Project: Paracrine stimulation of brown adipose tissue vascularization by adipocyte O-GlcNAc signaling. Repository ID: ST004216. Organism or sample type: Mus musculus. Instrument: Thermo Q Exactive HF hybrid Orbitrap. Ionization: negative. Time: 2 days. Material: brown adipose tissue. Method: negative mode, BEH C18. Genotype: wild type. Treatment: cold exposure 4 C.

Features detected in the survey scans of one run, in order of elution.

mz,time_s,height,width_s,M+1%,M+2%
206.970,562,1.9e4,30,-,-
476.278,562,1.8e4,2,-,-
520.267,563,3.1e5,2,25,-
660.316,563,1.5e5,2,32,-
474.262,563,1.2e5,4,-,-
621.421,563,4.9e4,2,-,-
294.180,563,4.3e4,4,-,-
566.251,563,3.2e4,3,-,-
649.348,563,2.8e4,6,-,-
542.249,563,2.2e4,3,-,-
81.297,563,2.9e5,4,-,-
555.273,563,2.2e5,3,33,-
673.361,563,1.8e5,3,37,-
183.010,563,1.5e5,4,-,-
383.143,563,1.1e5,3,21,41
651.377,563,9.4e4,3,-,-
324.787,563,9.1e4,3,26,-
742.299,563,8.3e4,3,37,-
81.298,563,8.0e4,4,-,-
325.581,563,6.1e4,3,-,-
81.548,563,5.8e4,4,-,-
741.347,563,3.8e4,3,-,-
323.570,563,3.4e4,3,-,-
326.811,563,3.1e4,3,-,-
409.145,563,2.8e4,3,-,-
451.130,563,2.7e4,5,-,-
666.060,563,2.4e4,6,63,-
501.151,563,1.7e4,3,-,-
81.549,563,1.5e4,6,-,-
239.073,563,1.4e4,3,-,-
81.796,563,1.3e4,3,-,-
410.162,564,2.7e5,3,18,-
461.159,564,2.4e5,4,23,-
531.272,564,1.3e5,3,28,-
529.146,564,8.8e4,3,23,-
718.300,564,8.2e4,3,41,-
575.260,564,7.2e4,3,-,-
126.820,564,6.1e4,3,-,-
347.259,564,5.8e4,3,-,-
663.292,564,4.9e4,3,-,-
833.467,564,4.9e4,3,-,-
672.316,564,3.9e4,3,-,-
442.296,564,3.3e4,3,-,-
636.317,564,2.9e4,4,-,-
361.166,564,2.7e4,3,-,-
134.895,564,2.6e4,5,-,-
309.244,564,2.2e4,4,-,-
377.198,564,1.9e4,4,-,-
324.254,565,2.5e4,4,-,-
434.237,565,1.6e5,3,-,-
283.228,565,1.0e5,4,20,-
422.291,565,8.8e4,2,-,-
367.246,565,5.5e4,2,-,-
378.232,565,5.0e4,2,-,-
335.236,565,4.4e4,2,-,-
499.306,565,3.5e4,2,-,-
967.466,565,2.6e4,5,-,-
341.270,565,2.3e4,4,-,-
648.314,565,1.2e4,2,-,-
249.976,565,1.2e4,11,-,-
297.243,566,3.0e5,4,19,-
366.265,566,1.0e5,2,-,-
755.267,566,8.4e4,5,36,-
580.287,566,7.2e4,3,-,-
452.278,566,5.7e4,3,-,-
74.816,566,3.4e4,2,-,-
255.212,566,2.8e4,2,-,-
624.317,566,2.4e4,2,-,-
823.253,566,2.3e4,3,-,-
199.098,566,2.0e4,46,-,-
155.075,566,1.3e5,2,-,-
410.237,566,1.1e5,2,-,-
154.826,566,9.8e4,3,-,-
945.485,566,7.2e4,3,62,-
241.012,566,5.1e4,4,-,-
615.053,566,3.8e4,2,-,-
623.572,566,3.4e4,2,-,-
681.300,566,3.3e4,3,-,-
654.306,566,3.3e4,5,37,-
393.195,566,3.1e4,2,-,-
677.251,566,2.7e4,3,-,-
341.179,566,2.3e4,4,-,-
405.268,566,1.7e4,7,-,-
231.932,566,1.6e4,22,-,-
409.236,567,7.8e4,2,-,-
590.251,567,6.7e4,3,35,-
618.247,567,6.5e4,2,-,-
483.251,567,5.8e4,3,-,-
606.304,567,4.0e4,4,-,-
302.985,567,3.1e4,4,-,-
315.049,567,2.7e4,3,-,-
478.294,567,2.6e4,2,-,-
658.239,567,2.4e4,3,-,-
142.069,567,2.2e4,2,-,-
398.291,567,1.7e4,4,-,-
460.328,567,1.6e4,4,-,-
187.942,567,1.3e4,4,-,-
104.035,567,1.2e4,17,-,-
652.327,568,2.3e5,3,35,-
663.277,568,1.1e5,3,-,-
152.996,568,9.9e4,4,-,-
582.284,568,8.8e4,3,-,-
148.824,568,7.8e4,3,-,-
469.257,568,2.8e4,3,-,-
384.276,568,2.6e4,5,-,-
213.186,568,1.5e4,4,-,-
566.251,568,1.5e5,3,29,-
628.327,568,1.0e5,2,31,-
578.289,568,8.3e4,2,-,-
645.306,568,8.0e4,2,-,-
712.349,568,4.6e4,2,-,-
630.304,568,4.2e4,6,-,-
634.239,568,3.8e4,3,-,-
518.250,568,3.6e4,3,-,-
731.267,568,2.2e4,4,-,-
502.294,568,1.5e4,4,-,-
542.249,569,9.6e4,3,29,-
604.325,569,7.6e4,3,34,-
459.252,569,5.8e4,4,20,-
572.311,569,3.2e4,3,-,-
264.160,569,2.6e4,10,-,-
370.242,569,1.9e4,3,-,-
311.259,569,2.2e5,3,16,-
570.284,569,6.5e4,3,-,-
552.272,569,6.3e4,3,-,-
506.498,569,4.5e4,2,-,-
610.239,569,3.1e4,3,-,-
126.820,570,1.8e5,3,-,-
643.249,570,1.2e5,3,27,-
336.254,570,9.2e4,3,-,-
399.268,570,7.0e4,3,-,-
299.201,570,6.8e4,3,-,-
127.071,570,4.7e4,3,-,-
126.822,570,4.6e4,3,-,-
565.232,570,3.3e4,3,-,-
711.237,570,3.1e4,3,-,-
592.250,570,3.0e4,3,-,-
550.314,570,3.0e4,3,-,-
530.285,570,2.6e4,6,-,-
548.298,570,2.4e4,6,-,-
582.305,570,2.2e4,3,-,-
407.283,570,1.2e4,3,-,-
531.347,571,1.9e5,3,23,-
287.201,571,1.4e5,3,-,-
670.337,571,1.1e5,3,37,-
688.339,571,6.2e4,3,-,-
343.189,571,4.5e4,3,-,-
380.280,571,3.9e4,3,-,-
662.332,571,3.0e5,3,32,-
345.243,571,1.4e5,3,27,-
110.976,571,1.2e5,11,-,-
566.289,571,9.6e4,3,35,-
325.275,571,6.8e4,4,17,-
146.966,571,5.9e4,5,-,-
248.960,571,5.6e4,5,-,-
102.957,571,3.2e4,5,-,-
316.948,571,2.9e4,5,-,-
263.201,571,2.6e4,4,-,-
870.552,571,2.3e4,6,-,-
424.178,571,2.1e4,4,-,-
220.965,571,2.1e4,5,-,-
288.953,571,2.0e4,4,-,-
896.566,571,2.0e4,11,74,-
236.105,571,1.6e4,16,-,-
119.947,571,1.5e4,4,-,-
277.123,571,1.5e4,4,-,-
299.223,571,1.3e4,5,-,-
165.041,571,1.3e4,3,-,-
356.205,572,1.0e5,3,-,-
404.248,572,5.7e4,3,-,-
239.060,572,5.6e4,3,-,-
129.976,572,5.2e4,5,-,-
481.236,572,5.2e4,3,-,-
542.288,572,4.6e4,3,-,-
646.337,572,4.5e4,3,-,-
180.973,572,3.7e4,5,-,-
345.210,572,2.9e4,3,-,-
504.273,572,2.7e4,3,-,-
383.292,572,2.4e4,3,-,-
223.028,572,2.4e4,3,-,-
826.562,572,2.3e4,20,-,-
174.002,572,2.0e4,3,-,-
885.553,572,1.6e4,14,-,-
157.051,572,1.2e4,9,-,-
546.283,573,9.5e4,3,-,-
313.250,573,5.7e4,3,-,-
157.012,573,3.5e4,4,-,-
395.244,573,3.1e4,3,-,-
496.267,573,2.9e4,3,-,-
452.278,573,2.7e4,3,-,-
606.302,573,3.0e5,3,28,-
319.189,573,2.5e5,3,-,-
313.275,573,1.2e5,3,14,-
478.294,573,9.4e4,3,-,-
674.292,573,9.3e4,3,34,-
518.288,573,7.0e4,3,-,-
622.337,573,6.3e4,3,-,-
134.581,573,5.6e4,3,-,-
528.286,573,5.6e4,3,-,-
495.272,573,5.3e4,3,-,-
457.236,573,2.6e4,3,-,-
297.207,573,2.4e4,3,-,-
555.305,573,2.0e4,6,-,-
556.325,573,1.8e4,3,-,-
594.284,573,1.6e4,3,-,-
160.098,573,1.3e4,13,-,-
321.243,574,2.4e5,3,18,-
533.288,574,1.5e5,3,28,-
253.217,574,8.0e4,5,16,-
424.307,574,4.5e4,3,-,-
369.243,574,3.1e4,4,-,-
384.258,574,2.8e4,2,-,-
505.295,574,2.3e4,3,-,-
626.311,574,1.4e4,4,-,-
742.539,574,1.2e4,9,-,-
127.040,574,1.2e4,94,-,-
625.348,574,1.2e4,2,-,-
350.270,575,1.3e5,2,-,-
112.567,575,1.0e5,2,-,-
586.238,575,8.0e4,2,-,-
712.349,575,7.0e4,2,37,-
680.321,575,6.3e4,2,-,-
433.236,575,6.2e4,2,28,-
536.299,575,4.7e4,2,-,-
112.569,575,2.9e4,2,-,-
333.189,575,1.7e4,3,-,-
337.205,575,3.1e5,3,14,15
407.187,575,1.7e5,5,20,-
694.300,575,5.2e4,4,-,-
410.291,575,3.6e4,2,-,-
398.291,575,3.3e4,3,-,-
754.322,575,3.1e4,3,-,-
475.175,575,2.8e4,6,-,-
386.237,575,2.1e4,3,-,-
84.801,576,1.4e5,4,-,-
557.289,576,1.3e5,2,32,-
76.261,576,1.1e5,2,-,-
596.300,576,4.6e4,4,-,-
183.010,576,4.5e4,4,-,-
171.585,576,3.2e4,2,-,-
85.052,576,2.7e4,4,-,-
131.072,576,1.8e5,3,-,-
141.085,576,1.7e5,2,-,-
342.265,576,1.3e5,3,16,-
433.259,576,1.1e5,4,33,-
610.317,576,9.1e4,3,-,-
858.537,576,8.3e4,2,48,-
554.302,576,4.7e4,3,-,-
563.424,576,4.3e4,2,-,-
141.087,576,4.2e4,2,-,-
700.308,576,4.1e4,3,40,-
393.312,576,4.0e4,3,-,-
84.802,576,4.0e4,4,-,-
864.489,576,3.9e4,2,-,-
412.307,576,3.0e4,4,-,-
339.622,576,2.8e4,4,-,-
581.321,576,2.2e4,3,-,-
528.308,576,1.4e4,2,-,-
111.009,576,1.2e4,13,-,-
632.320,577,3.0e5,4,27,7
828.578,577,2.1e5,23,44,-
557.364,577,2.0e5,3,27,-
504.309,577,1.8e5,3,35,-
652.326,577,1.8e5,3,36,-
125.072,577,8.2e4,2,-,-
586.315,577,8.1e4,2,-,-
303.233,577,7.7e4,4,16,-
338.777,577,4.0e4,3,-,-
284.267,577,2.1e4,109,-,-
339.626,577,2.1e4,4,-,-
486.343,577,1.6e4,4,-,-
568.266,578,1.1e5,4,25,-
325.275,578,1.1e5,3,25,-
447.252,578,9.3e4,3,-,-
119.071,578,8.7e4,3,-,-
562.316,578,8.0e4,3,-,-
111.020,578,4.0e4,291,-,-
119.073,578,2.6e4,2,-,-
462.322,578,2.5e4,3,-,-
325.238,578,2.4e4,4,-,-
227.165,578,1.3e4,11,-,-
291.196,578,1.2e4,14,-,-
544.265,578,1.7e5,2,25,-
628.327,578,7.4e4,4,-,-
142.824,578,5.2e4,2,-,-
651.364,578,3.7e4,4,-,-
409.307,578,3.5e4,3,-,-
461.285,578,3.2e4,7,-,-
832.600,578,2.4e4,12,-,-
636.254,578,2.0e4,3,-,-
522.283,579,1.4e5,2,28,-
482.294,579,1.1e5,5,-,-
299.201,579,8.2e4,3,-,-
645.306,579,7.7e4,3,-,-
415.225,579,6.6e4,2,-,-
152.996,579,4.4e4,3,-,-
764.527,579,2.2e4,4,-,-
408.252,579,2.7e5,2,21,-
680.321,579,2.0e5,2,33,-
74.312,579,1.8e5,2,-,-
608.320,579,1.4e5,4,34,-
604.325,579,1.2e5,3,-,-
603.320,579,1.1e5,3,-,-
333.220,579,7.4e4,3,-,-
580.305,579,7.0e4,3,-,-
74.313,579,5.6e4,2,-,-
74.563,579,3.6e4,2,-,-
369.246,579,3.2e4,2,-,-
548.310,579,2.5e4,2,-,-
335.217,579,2.0e4,2,-,-
368.235,579,1.8e4,5,-,-
359.653,579,1.7e4,2,-,-
742.532,579,1.4e4,9,-,-
135.031,579,1.2e4,13,-,-
552.308,580,1.1e5,4,34,-
570.284,580,7.5e4,3,-,-
153.085,580,7.4e4,2,-,-
239.202,580,6.8e4,5,20,-
458.268,580,4.8e4,3,-,-
552.329,580,3.7e4,3,-,-
660.254,580,3.4e4,7,-,-
283.191,580,1.6e4,15,-,-
99.009,580,1.6e4,11,-,-
637.349,580,1.3e4,2,-,-
381.232,581,2.4e5,2,-,-
526.314,581,1.8e5,3,28,41
523.464,581,1.3e5,3,-,-
120.820,581,1.3e5,3,-,-
356.281,581,1.1e5,2,-,-
424.307,581,1.1e5,2,-,-
525.300,581,7.9e4,2,-,-
312.254,581,7.7e4,3,-,-
580.326,581,7.2e4,3,-,-
720.315,581,6.8e4,3,-,-
556.303,581,3.1e4,4,-,-
354.219,581,1.8e4,4,-,-
586.315,581,2.0e5,3,30,-
131.322,581,1.8e5,2,-,-
131.073,581,1.4e5,4,-,-
529.280,581,8.3e4,4,-,-
525.087,581,6.9e4,2,-,-
327.233,581,6.4e4,5,-,-
520.975,581,3.3e4,2,-,-
171.078,581,2.1e4,15,-,-
1043.613,582,1.4e5,2,46,-
441.279,582,8.4e4,2,-,-
115.319,582,8.1e4,2,-,-
214.049,582,2.4e4,9,-,-
141.336,582,1.7e5,3,-,-
141.087,582,1.7e5,3,-,-
1019.614,582,1.4e5,2,-,-
368.281,582,1.1e5,4,-,-
224.069,582,8.8e4,3,-,-
125.073,582,8.4e4,2,-,-
614.348,582,8.3e4,2,-,-
125.322,582,7.3e4,2,-,-
208.247,582,6.7e4,5,-,-
555.320,582,5.7e4,2,-,-
141.337,582,5.4e4,2,-,-
1001.566,582,5.3e4,4,-,-
313.217,582,4.2e4,3,-,-
208.145,582,1.6e4,14,-,-
94.030,582,1.4e4,10,-,-
562.316,583,2.9e5,3,26,-
257.227,583,1.8e5,3,-,-
568.266,583,1.0e5,5,31,-
410.273,583,1.0e5,2,-,-
302.984,583,7.0e4,5,-,-
196.038,583,5.9e4,5,-,-
554.302,583,5.1e4,5,45,-
499.520,583,2.7e4,2,-,-
118.051,583,2.6e4,16,-,-
209.067,583,2.6e4,5,-,-
369.205,584,2.0e5,3,20,-
995.613,584,1.9e5,2,60,-
75.306,584,1.8e5,3,-,-
300.863,584,1.7e5,2,-,-
75.556,584,1.4e5,3,-,-
538.293,584,1.2e5,3,-,-
977.568,584,1.0e5,2,-,-
339.254,584,9.6e4,13,26,-
563.422,584,6.9e4,3,-,-
438.322,584,6.2e4,5,-,-
565.247,584,5.2e4,2,-,-
283.228,584,2.4e4,5,-,-
189.077,584,2.1e4,6,-,-
264.168,584,2.0e4,5,-,-
234.039,584,1.5e4,15,-,-
632.319,584,2.4e5,5,39,-
119.073,584,1.2e5,2,-,-
425.258,584,1.1e5,2,-,-
475.574,584,1.1e5,2,-,-
119.322,584,1.0e5,2,-,-
527.297,584,9.5e4,3,-,-
338.197,584,7.5e4,10,-,-
688.349,584,6.8e4,3,-,-
277.533,584,6.3e4,3,-,-
494.288,584,5.5e4,2,-,-
273.207,584,4.8e4,2,-,-
221.155,584,4.0e4,13,-,-
